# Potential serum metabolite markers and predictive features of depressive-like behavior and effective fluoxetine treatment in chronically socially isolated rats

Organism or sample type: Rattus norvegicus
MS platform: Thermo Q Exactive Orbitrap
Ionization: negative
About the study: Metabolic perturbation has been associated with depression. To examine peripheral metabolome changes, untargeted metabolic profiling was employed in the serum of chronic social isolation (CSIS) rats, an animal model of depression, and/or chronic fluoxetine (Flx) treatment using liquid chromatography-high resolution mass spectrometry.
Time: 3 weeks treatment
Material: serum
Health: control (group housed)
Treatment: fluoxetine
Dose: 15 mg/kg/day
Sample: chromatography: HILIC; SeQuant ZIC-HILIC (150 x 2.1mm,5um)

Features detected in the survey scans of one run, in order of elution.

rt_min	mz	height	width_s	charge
15.15	114.991	1.6e4	46	-
15.15	148.045	1.5e4	26	-
15.15	77.016	1.3e4	39	-
15.15	126.906	1.1e4	115	-
15.21	148.951	1.9e4	66	-
15.21	152.036	9.2e3	185	-
15.21	101.982	8.5e3	53	-
15.26	217.120	1.0e5	13	-
15.26	223.109	4.9e4	20	-
15.26	315.167	4.0e4	17	-
15.26	243.042	1.6e4	13	-
15.26	213.911	1.4e4	69	-
15.26	159.104	1.0e4	69	-
15.26	112.005	9.7e3	192	-
15.32	239.017	5.4e5	13	1
15.32	243.024	2.5e5	13	-
15.32	283.105	1.7e5	17	-
15.32	247.031	1.5e5	17	-
15.32	221.060	1.5e5	13	-
15.32	214.131	9.6e4	13	-
15.32	260.998	7.7e4	13	-
15.32	245.019	2.9e4	10	-
15.32	138.032	2.8e4	105	-
15.32	265.006	2.3e4	13	-
15.32	129.006	1.4e4	66	-
15.32	108.046	1.2e4	33	-
15.32	132.076	1.0e4	211	-
15.32	207.919	9.9e3	132	-
15.32	127.005	9.4e3	53	-
15.32	171.987	9.3e3	96	-
15.32	218.983	8.5e3	112	-
15.32	302.929	8.4e3	46	-
15.37	174.003	3.5e5	102	1
15.37	129.057	3.4e5	95	-
15.37	86.000	1.8e5	20	-
15.37	254.112	4.3e4	13	-
15.37	136.911	1.1e4	40	-
15.37	305.087	1.0e4	13	-
15.37	150.948	8.5e3	59	-
15.43	187.121	1.4e5	13	-
15.43	89.033	3.9e4	76	-
15.43	92.929	2.4e4	102	-
15.43	166.063	2.2e4	20	-
15.43	122.074	2.0e4	33	-
15.43	242.115	1.8e4	17	-
15.43	258.182	1.6e4	17	-
15.43	82.946	1.5e4	122	-
15.43	127.941	1.0e4	244	-
15.48	257.126	6.6e4	17	-
15.48	211.914	2.1e4	106	-
15.54	286.188	4.8e4	13	-
15.54	213.100	4.0e4	13	-
15.54	163.909	9.0e3	40	-
15.54	147.943	8.2e3	138	-
15.59	89.022	3.1e5	85	-
15.59	284.161	3.1e4	26	-
15.65	244.130	6.5e4	20	-
15.65	182.897	8.5e3	99	-
15.70	302.147	2.8e5	13	1
15.70	96.961	2.5e5	20	-
15.70	324.128	2.2e4	13	-
15.70	200.141	8.6e3	13	-
15.70	108.047	8.4e3	33	-
15.76	186.125	2.3e5	13	-
15.76	172.110	1.8e5	13	1
15.76	145.099	1.0e5	13	-
15.76	178.921	7.4e4	79	-
15.76	170.872	4.1e4	76	-
15.76	128.879	3.6e4	39	-
15.76	172.869	2.5e4	40	-
15.76	216.894	2.4e4	33	-
15.76	180.918	2.3e4	43	-
15.76	255.108	2.2e4	13	-
15.76	204.944	1.6e4	99	-
15.81	187.862	4.9e5	13	-
15.81	164.837	4.2e5	13	-
15.81	189.859	3.3e5	13	-
15.81	159.880	1.5e5	10	-
15.81	141.869	9.5e4	20	-
15.81	201.125	8.9e4	13	-
15.81	158.848	8.5e4	13	-
15.81	161.877	8.3e4	16	-
15.81	191.856	6.2e4	20	-
15.81	143.866	5.6e4	20	-
15.81	183.849	4.8e4	13	-
15.81	166.834	4.2e4	13	-
15.81	214.898	3.2e4	33	-
15.81	185.846	3.1e4	20	-
15.81	297.120	2.9e4	13	-
15.81	186.930	2.7e4	16	-
15.81	112.939	2.5e4	16	-
15.81	336.859	2.3e4	125	-
15.81	208.974	1.9e4	13	-
15.81	197.890	1.7e4	36	-
15.81	181.939	1.7e4	13	-
15.81	170.834	1.5e4	23	-
15.81	224.042	1.3e4	13	-
15.81	230.115	1.2e4	16	-
15.81	241.916	1.0e4	20	-
15.86	231.932	2.0e5	43	-
15.86	98.957	1.4e5	16	-
15.86	203.104	8.9e4	13	-
15.86	216.910	8.3e4	13	-
15.86	194.928	7.0e4	10	-
15.86	164.948	6.2e4	20	-
15.86	187.942	4.0e4	23	-
15.86	196.885	3.5e4	16	-
15.86	152.896	2.6e4	16	-
15.86	98.965	2.4e4	16	-
15.86	97.960	2.0e4	16	-
15.86	232.932	1.8e4	36	-
15.86	260.873	1.6e4	13	-
15.86	229.937	1.1e4	20	-
15.86	248.922	1.0e4	16	-
15.86	154.920	1.0e4	13	-
15.92	187.121	3.3e5	23	1
15.92	274.141	3.2e5	16	1
15.92	89.004	4.8e4	13	-
15.92	89.034	4.2e4	49	-
15.92	89.014	2.9e4	20	-
15.92	63.993	8.3e3	92	-
15.97	75.009	4.5e5	13	-
15.97	174.003	7.8e4	10	-
16.03	66.010	6.1e4	310	-
16.03	129.937	1.1e4	118	-
16.03	122.034	1.1e4	82	-
16.08	135.031	3.3e5	52	-
16.08	137.037	1.8e5	10	1
16.08	192.037	2.7e4	16	-
16.08	89.012	1.8e4	82	-
16.08	68.996	1.2e4	33	-
16.08	110.001	1.1e4	62	-
16.08	127.004	9.1e3	36	-
16.08	325.184	8.6e3	36	-
16.14	222.050	5.5e5	16	1
16.14	318.143	5.1e5	13	-
16.14	162.071	5.1e5	13	-
16.14	75.009	4.4e5	16	-
16.14	253.987	2.3e5	16	-
16.14	118.082	2.3e5	13	-
16.14	217.058	2.3e5	16	1
16.14	118.042	2.2e5	13	-
16.14	162.077	1.9e5	16	-
16.14	136.053	1.9e5	10	-
16.14	340.125	1.8e5	16	-
16.14	133.015	1.7e5	16	-
16.14	93.047	1.5e5	13	-
16.14	147.031	1.3e5	19	-
16.14	145.052	9.2e4	29	-
16.14	363.051	7.4e4	16	-
16.14	108.058	7.0e4	10	-
16.14	274.011	6.9e4	19	-
16.14	282.005	5.7e4	16	-
16.14	190.040	5.5e4	19	-
16.14	212.021	5.3e4	23	-
16.14	508.165	4.4e4	13	-
16.14	284.003	4.4e4	16	-
16.14	244.094	4.3e4	16	-
16.14	268.055	4.3e4	16	-
16.14	165.079	4.2e4	10	-
16.14	209.998	4.0e4	16	-
16.14	176.045	2.9e4	13	-
16.14	372.062	2.6e4	10	-
16.14	81.046	2.6e4	13	-
16.14	115.005	2.5e4	33	-
16.14	252.030	2.3e4	16	-
16.14	194.083	2.1e4	36	-
16.14	299.992	2.0e4	13	-
16.14	166.016	1.9e4	43	-
16.14	191.021	1.7e4	33	-
16.14	166.045	1.7e4	16	-
16.14	255.987	1.6e4	10	-
16.14	127.053	1.5e4	16	-
16.14	172.099	1.5e4	72	-
16.14	77.016	1.4e4	49	-
16.14	175.026	1.4e4	33	-
16.14	165.057	1.4e4	66	-
16.14	128.073	1.2e4	33	-
16.14	99.927	1.0e4	75	-
16.14	385.033	9.4e3	13	-
16.19	71.014	1.2e5	66	-
16.19	231.061	6.9e4	16	-
16.19	89.048	6.5e4	36	-
16.19	154.115	6.3e4	20	-
16.19	154.013	5.2e4	16	-
16.19	294.990	4.8e4	16	-
16.19	109.042	4.7e4	16	-
16.19	216.136	4.4e4	16	-
16.19	399.101	4.3e4	16	-
16.19	379.050	4.2e4	13	-
16.19	226.070	3.5e4	16	-
16.19	262.998	3.4e4	16	-
16.19	315.966	2.9e4	16	-
16.19	290.037	2.5e4	20	-
16.19	99.046	1.9e4	118	-
16.19	243.958	1.7e4	20	-
16.19	214.018	1.6e4	20	-
16.19	287.135	1.0e4	26	-
16.19	275.087	1.0e4	13	-
16.19	172.062	1.0e4	23	-
16.19	199.027	9.5e3	26	-
16.19	72.009	9.3e3	23	-
16.19	78.919	8.1e3	138	-
16.24	101.025	3.2e5	16	-
16.24	239.040	8.3e4	26	-
16.24	114.991	2.0e4	340	-
16.24	248.051	1.9e4	20	-
16.24	164.892	1.3e4	26	-
16.30	260.125	4.7e4	23	-
16.35	266.076	4.9e4	20	-
16.41	201.039	2.6e5	33	1
16.41	185.119	2.0e4	30	-
16.46	173.113	3.7e5	13	-
16.46	173.111	3.7e5	16	-
16.46	131.073	1.3e5	564	-
16.46	447.140	7.9e4	13	-
16.46	236.100	5.4e4	16	-
16.46	113.001	4.5e4	650	-
16.46	611.360	3.9e4	13	-
16.46	138.032	3.7e4	23	-
16.46	115.016	3.1e4	386	-
16.46	100.005	2.4e4	115	-
16.46	328.174	2.1e4	16	-
16.46	303.233	1.6e4	42	-
16.46	127.005	1.4e4	30	-
16.46	233.155	1.4e4	33	-
16.46	271.071	1.4e4	13	-
16.46	123.021	1.0e4	106	-
16.52	75.009	4.5e5	26	-
16.52	263.136	3.0e5	13	-
16.52	357.224	2.5e5	13	-
16.52	369.198	2.3e5	13	1
16.52	695.440	2.2e5	13	1
16.52	132.081	1.9e5	13	-
16.52	577.341	1.8e5	13	-
16.52	319.034	1.8e5	16	-
16.52	182.110	1.7e5	13	-
16.52	273.029	1.3e5	16	-
16.52	437.248	1.1e5	13	-
16.52	531.335	1.0e5	13	-
16.52	114.057	9.8e4	16	-
16.52	209.082	9.3e4	13	-
16.52	229.118	7.7e4	13	-
16.52	165.090	6.4e4	13	-
16.52	89.047	6.0e4	16	-
16.52	584.323	5.6e4	13	-
16.52	127.016	5.5e4	597	-
16.52	251.100	5.4e4	13	-
16.52	126.021	5.3e4	26	-
16.52	182.116	4.5e4	13	-
16.52	113.073	4.4e4	13	-
16.52	383.193	4.4e4	13	-
16.52	285.118	4.1e4	23	-
16.52	211.079	3.6e4	13	-
16.52	287.085	3.2e4	16	-
16.52	287.097	2.2e4	16	-
16.52	145.088	2.2e4	59	-
16.52	171.103	2.1e4	23	-
16.52	309.079	2.0e4	23	-
16.52	257.066	1.8e4	13	-
16.52	148.045	1.8e4	49	-
16.52	559.301	1.4e4	13	-
16.52	121.042	1.4e4	49	-
16.52	267.072	1.3e4	33	-
16.52	162.021	1.3e4	43	-
16.52	204.048	1.3e4	26	-
16.52	140.011	1.2e4	89	-
16.57	89.022	3.5e5	75	-
16.57	202.120	3.3e5	16	-
16.57	71.014	1.1e5	56	-
16.57	89.034	6.2e4	13	-
16.57	557.304	5.4e4	13	-
16.57	89.015	5.2e4	20	-
16.57	151.052	4.5e4	23	-
16.57	157.052	1.8e4	132	-
16.57	171.067	1.3e4	89	-
16.57	118.006	9.4e3	26	-
16.63	189.125	4.3e5	13	-
16.63	169.082	4.0e5	13	-
16.63	236.065	1.4e5	16	-
16.63	280.091	8.2e4	13	-
16.63	89.003	7.8e4	26	-
16.63	348.141	3.9e4	10	-
16.63	77.015	1.3e4	43	-
16.68	253.056	9.4e4	13	-
16.68	89.016	5.7e4	53	-
16.68	335.157	5.0e4	20	-
16.68	314.008	3.2e4	13	-
16.68	186.046	1.7e4	33	-
16.74	61.988	3.5e5	13	-
16.74	174.003	2.1e5	13	-
16.74	155.875	9.2e4	16	-
16.79	219.135	1.9e5	13	-
16.79	129.021	3.6e4	46	-
16.79	259.141	2.3e4	13	-
16.79	239.040	1.7e4	23	-
16.85	310.077	1.9e4	10	-
16.85	342.087	1.8e4	13	-
16.85	222.050	1.7e4	30	-
16.85	144.031	1.6e4	26	-
16.85	164.948	1.3e4	23	-
16.85	631.304	1.3e4	76	-
16.85	155.060	1.2e4	23	-
16.85	283.104	1.1e4	23	-
16.90	291.028	4.9e5	13	1
16.90	75.009	4.4e5	26	-
16.90	61.988	4.2e5	17	-
16.90	135.031	3.9e5	20	1
16.90	129.057	3.7e5	43	-
16.90	213.086	3.2e5	13	-
16.90	195.052	2.8e5	23	1
16.90	391.128	2.6e5	13	1
16.90	153.114	2.6e5	13	-
16.90	89.028	2.6e5	83	-
16.90	274.177	1.9e5	13	-
16.90	332.032	1.5e5	17	1
16.90	116.930	1.4e5	511	-
16.90	147.031	1.1e5	17	-
16.90	293.176	1.0e5	23	1
16.90	277.140	1.0e5	17	-
16.90	281.000	9.7e4	17	-
16.90	133.015	8.1e4	20	-
16.90	313.186	7.8e4	10	-
16.90	432.132	7.7e4	17	-
16.90	232.130	7.3e4	13	-
16.90	281.073	5.8e4	17	-
16.90	459.116	5.6e4	17	-
16.90	241.086	4.6e4	13	-
16.90	325.162	4.2e4	17	-
16.90	230.076	4.2e4	17	-
16.90	191.105	4.0e4	13	-
16.90	218.964	3.7e4	20	-
16.90	247.130	3.2e4	13	-
16.90	245.023	3.1e4	17	-
16.90	359.016	3.0e4	17	-
16.90	275.056	3.0e4	13	-
16.90	259.078	2.9e4	17	-
16.90	289.033	2.8e4	17	-
16.90	104.955	2.6e4	66	-
16.90	282.997	2.6e4	13	-
16.90	270.971	2.4e4	17	-
16.90	176.057	2.3e4	23	-
16.90	316.115	2.0e4	53	-
16.90	201.034	1.9e4	13	-
16.90	527.103	1.9e4	17	-
16.90	349.060	1.8e4	13	-
16.90	232.932	1.8e4	69	-
16.90	261.145	1.6e4	20	-
16.90	187.109	1.5e4	43	-
16.90	234.994	1.5e4	13	-
16.90	338.197	1.4e4	17	-
16.90	136.053	1.0e4	66	-
16.90	103.005	9.7e3	43	-
16.90	247.039	9.1e3	13	-
16.90	265.148	8.9e3	56	-
16.90	173.047	8.3e3	39	-
16.90	188.057	8.2e3	166	-
16.90	127.004	8.1e3	93	-
16.96	101.025	3.6e5	30	-
16.96	129.977	1.7e5	23	-
16.96	128.037	1.5e5	201	-
16.96	149.046	9.9e4	46	-
16.96	172.959	9.0e4	23	-
16.96	102.958	8.9e4	53	-
16.96	198.024	6.0e4	779	-
16.96	180.974	6.0e4	49	-
16.96	244.167	4.3e4	10	-
16.96	138.032	3.6e4	76	-
16.96	217.120	3.4e4	23	-
16.96	248.961	3.3e4	83	-
16.96	381.100	2.9e4	13	-
16.96	154.948	2.9e4	23	-
16.96	286.026	2.7e4	13	-
16.96	203.058	2.6e4	17	-
16.96	148.992	2.6e4	95	-
16.96	257.112	2.2e4	23	-
16.96	242.115	2.1e4	17	-
16.96	375.139	2.0e4	16	-
16.96	272.968	1.9e4	17	-
16.96	230.997	1.8e4	26	-
16.96	236.106	1.5e4	20	-
16.96	166.052	1.4e4	53	-
16.96	166.015	1.3e4	63	-
16.96	112.042	1.2e4	198	-
16.96	238.932	1.2e4	17	-
16.96	580.780	1.0e4	16	-
16.96	191.021	1.0e4	106	-
16.96	221.155	9.9e3	93	-
16.96	127.052	8.9e3	26	-
16.96	164.958	8.1e3	30	-
17.01	335.055	1.6e4	20	-
17.01	158.016	1.4e4	119	-
17.01	208.935	1.3e4	26	-
17.01	94.005	1.0e4	23	-
17.01	147.067	8.5e3	66	-
17.01	289.049	8.4e3	23	-
17.07	73.971	9.3e4	83	-
17.07	202.042	1.6e4	53	-
17.12	239.115	3.2e5	16	1
17.12	101.025	3.1e5	13	-
